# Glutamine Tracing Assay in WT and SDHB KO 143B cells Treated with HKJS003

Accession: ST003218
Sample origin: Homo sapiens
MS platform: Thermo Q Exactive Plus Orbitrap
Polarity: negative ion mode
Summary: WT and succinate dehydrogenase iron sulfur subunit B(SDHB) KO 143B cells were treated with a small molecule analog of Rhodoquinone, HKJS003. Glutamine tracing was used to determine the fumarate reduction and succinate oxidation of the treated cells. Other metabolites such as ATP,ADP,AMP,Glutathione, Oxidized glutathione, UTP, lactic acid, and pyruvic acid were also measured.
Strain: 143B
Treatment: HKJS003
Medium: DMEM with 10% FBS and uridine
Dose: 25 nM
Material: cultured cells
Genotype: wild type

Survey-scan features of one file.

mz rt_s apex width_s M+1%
163.062 578 1.3e6 22 -
121.051 578 1.3e6 29 -
159.067 578 1.2e6 22 -
82.028 578 1.1e6 47 -
90.008 578 1.0e6 12 -
105.045 578 1.0e6 29 -
147.067 578 9.1e5 19 -
162.066 578 8.8e5 19 -
189.077 578 8.2e5 19 -
150.066 578 8.1e5 23 -
93.008 578 8.1e5 13 -
108.019 578 8.0e5 22 -
124.050 578 7.9e5 27 -
121.040 578 7.2e5 57 -
187.062 578 7.0e5 12 -
172.062 578 6.6e5 23 -
144.056 578 6.3e5 19 -
92.033 578 6.3e5 13 -
119.024 578 5.8e5 20 -
177.077 578 5.6e5 22 -
173.046 578 5.6e5 12 -
80.964 578 5.4e5 25 -
160.051 578 5.4e5 20 -
161.046 578 5.3e5 35 -
146.071 578 5.2e5 19 -
173.082 578 5.0e5 22 -
158.046 578 4.5e5 12 -
216.089 578 4.5e5 22 -
116.024 578 4.5e5 22 -
190.073 578 4.3e5 13 -
214.073 578 4.2e5 19 -
117.019 578 4.2e5 4 -
259.022 579 2.3e6 19 8
319.037 579 4.2e5 14 10
133.013 580 4.7e7 14 11
137.027 580 4.2e7 14 0
136.023 580 1.6e7 14 -
78.958 580 1.2e7 4 -
115.002 580 5.3e6 13 11
118.013 580 1.7e6 13 -
357.000 580 4.6e5 17 -
74.023 580 4.5e5 13 -
130.086 581 1.2e6 11 -
115.039 581 1.0e6 7 -
279.035 581 4.8e5 9 -
96.968 583 2.6e7 10 -
194.946 583 4.5e6 19 -
176.935 583 3.5e6 19 -
314.906 583 5.2e5 20 -
168.990 584 5.4e6 13 4
266.968 584 5.2e5 12 -
338.989 584 6.6e5 9 10
179.055 586 3.5e6 14 7
268.916 586 1.3e6 13 -
292.924 586 7.7e5 17 -
116.071 587 6.5e5 196 -
216.928 587 6.1e5 40 -
334.880 587 5.1e5 21 7
196.894 590 7.9e6 29 -
115.039 590 1.2e6 7 -
197.894 590 8.6e5 30 16
194.900 590 4.1e5 30 -
254.913 590 7.5e5 22 -
289.033 590 4.5e5 12 10
106.040 591 1.0e7 9 -
178.883 591 1.7e6 33 -
136.050 591 8.3e5 7 -
159.067 591 7.7e5 9 -
174.946 591 4.1e5 74 -
96.968 593 1.4e7 6 -
78.958 593 7.1e6 12 -
505.989 596 3.4e6 14 18
527.958 596 5.8e5 14 -
565.048 600 1.4e7 12 19
130.086 600 1.2e6 28 -
402.995 602 6.5e5 14 9
189.051 604 4.6e5 16 -
136.050 606 7.0e5 6 -
274.873 606 6.1e5 45 -
137.027 607 1.1e6 6 -
136.051 610 4.9e5 4 -
80.964 610 4.9e5 4 -
259.023 615 7.1e6 10 6
358.948 615 1.2e6 10 13
357.000 615 7.3e5 12 7
519.053 615 4.4e5 8 14
303.084 616 9.6e5 11 12
137.027 619 9.9e5 19 -
129.055 619 7.5e5 127 -
136.051 619 6.5e5 10 -
184.985 619 5.1e5 28 -
115.039 622 1.1e6 30 7
80.964 622 5.0e5 12 -
117.928 622 4.6e5 30 -
289.068 625 4.7e5 10 -
272.884 632 6.2e5 31 -
194.905 635 3.6e6 44 -
195.905 635 5.8e5 45 -
90.008 636 5.9e5 20 -
157.122 639 4.0e6 71 -
94.979 639 2.6e6 94 -
130.086 639 1.1e6 181 -
106.040 641 7.9e6 20 -
136.051 641 7.0e5 15 -
134.894 642 5.3e5 83 -
616.163 648 1.1e6 10 -
611.146 648 9.0e5 10 54
617.160 649 1.0e6 10 41
622.177 649 4.4e5 10 49
247.057 650 6.8e5 12 -
136.051 651 7.9e5 6 -
93.008 651 4.2e5 17 -
96.959 654 6.1e6 12 -
194.927 655 5.9e5 9 -
482.962 657 1.8e6 15 11
178.025 661 9.1e5 13 -
176.019 661 6.4e5 12 -
196.036 663 3.8e6 35 -
173.008 663 1.6e6 13 16
111.008 663 1.3e6 22 -
177.022 663 1.1e6 13 -
133.032 663 1.0e6 13 -
129.018 663 9.9e5 13 16
115.021 663 9.2e5 17 -
85.028 663 5.2e5 17 -
191.019 664 1.1e7 28 15
195.033 664 9.1e6 23 -
194.029 664 3.7e6 33 -
114.018 664 6.6e5 20 -
129.055 668 7.4e5 26 9
136.051 668 6.3e5 17 -
338.989 670 3.2e6 20 7
136.051 677 4.1e5 6 -
106.040 681 8.5e6 6 -
122.035 681 1.2e6 55 -
136.051 681 8.6e5 4 -
106.040 693 5.5e6 7 -
106.040 700 6.5e6 6 -
370.021 700 4.2e5 41 -
136.051 706 8.9e5 28 6
579.028 712 5.5e5 11 17
272.884 719 7.1e5 78 -
116.927 731 5.4e6 145 -
136.051 732 7.6e5 4 -
136.051 738 9.0e5 6 -
136.051 744 7.4e5 6 -
106.040 747 8.1e6 6 -
145.097 747 1.5e6 22 7
122.035 747 1.1e6 17 -
320.063 751 4.0e6 10 12
302.052 751 1.7e6 10 13
106.040 755 1.1e7 12 -
122.035 755 1.5e6 59 -
136.051 755 1.1e6 13 7
106.040 764 1.0e7 14 -
109.040 764 2.9e6 117 -
136.051 764 9.6e5 16 -
153.066 765 8.3e5 24 10
116.927 771 5.5e6 43 -
173.104 778 2.5e6 22 7
131.082 780 4.6e5 20 -
136.051 784 8.6e5 6 -
106.040 807 8.1e6 12 -
136.051 812 8.0e5 9 -
106.040 817 7.8e6 6 -
136.051 822 7.5e5 6 -
106.040 833 8.4e6 14 -
122.035 835 1.1e6 29 -
136.051 835 8.2e5 9 -
136.051 846 1.0e6 7 -
106.040 858 1.0e7 14 -
136.051 858 1.1e6 7 7
106.040 868 7.1e6 6 -
136.051 881 9.1e5 13 -
106.040 883 8.9e6 13 -
122.035 893 1.4e6 45 -
106.040 894 9.2e6 9 -
106.040 901 9.6e6 6 -
122.035 903 1.4e6 10 -
136.051 903 1.1e6 6 -
106.040 919 1.4e7 4 -
122.035 920 2.5e6 14 -
136.051 920 1.8e6 9 -
94.003 920 6.0e5 10 -
198.078 926 4.5e5 74 -
107.035 928 7.5e6 65 5
132.056 928 3.8e6 71 -
122.035 928 2.6e6 10 6
148.051 928 2.3e6 62 -
118.040 928 1.5e6 67 6
157.051 928 1.5e6 39 8
121.051 928 1.4e6 72 -
130.040 928 1.4e6 22 7
120.056 928 1.4e6 72 7
133.051 928 1.4e6 72 6
171.067 928 1.3e6 74 9
105.045 928 1.1e6 74 8
149.046 928 9.3e5 22 -
147.067 928 8.7e5 62 -
189.078 928 8.6e5 22 8
186.078 928 8.2e5 39 10
202.073 928 7.7e5 22 -
164.046 928 6.5e5 17 -
133.040 928 6.2e5 65 -
214.073 928 4.9e5 19 -
173.083 928 4.9e5 61 -
216.089 928 4.8e5 64 -
146.071 928 4.8e5 67 -
117.020 928 4.6e5 14 -
190.073 928 4.5e5 45 -
135.055 928 4.4e5 59 -
201.078 928 4.2e5 67 -
188.057 928 4.2e5 22 -
106.040 930 1.3e7 19 -
122.035 943 1.9e6 16 -
106.040 956 1.0e7 10 -
136.051 961 1.2e6 9 -
106.040 965 1.6e7 9 6
107.035 965 6.8e6 19 -
109.040 965 5.3e6 19 -
83.024 965 3.9e6 19 4
145.051 965 3.4e6 19 -
122.035 965 2.7e6 19 5
131.035 965 2.5e6 19 -
136.051 965 2.2e6 7 -
134.035 965 2.0e6 19 7
91.029 965 1.9e6 19 6
163.062 965 1.7e6 19 9
107.024 965 1.6e6 17 -
108.019 965 1.4e6 13 -
175.062 965 1.2e6 19 8
124.051 965 1.1e6 19 -
121.040 965 1.1e6 19 -
93.008 965 1.1e6 19 -
95.024 965 1.0e6 19 -
162.066 965 9.0e5 19 -
187.062 965 8.1e5 19 -
99.019 965 7.6e5 19 -
173.046 965 7.6e5 19 -
94.003 965 7.3e5 9 -
146.035 965 7.0e5 19 -
152.046 965 6.5e5 13 -
177.077 965 6.5e5 19 -
150.030 965 5.3e5 19 -
123.019 965 5.3e5 17 -
138.066 965 5.2e5 19 -
166.061 965 5.0e5 19 -
117.020 965 4.9e5 17 -
120.019 965 4.6e5 19 -
139.050 965 4.6e5 19 -
135.030 965 4.6e5 13 -
140.046 965 4.6e5 19 -
178.062 965 4.4e5 19 -
158.046 965 4.4e5 12 -
191.057 965 4.1e5 19 -
92.024 967 1.8e6 19 -
159.067 967 1.2e6 19 -
150.066 967 9.8e5 19 7
90.009 967 9.8e5 19 -
119.024 967 7.8e5 19 -
161.046 967 7.8e5 19 -
160.051 967 7.4e5 19 -
172.062 967 6.9e5 19 -
116.024 967 5.1e5 19 -
144.056 967 5.0e5 19 -
82.029 968 1.5e6 17 -
125.035 968 9.2e5 19 -
110.035 968 8.5e5 13 -
137.035 968 8.1e5 19 -
81.045 968 6.5e5 97 -
94.992 971 6.8e5 155 -
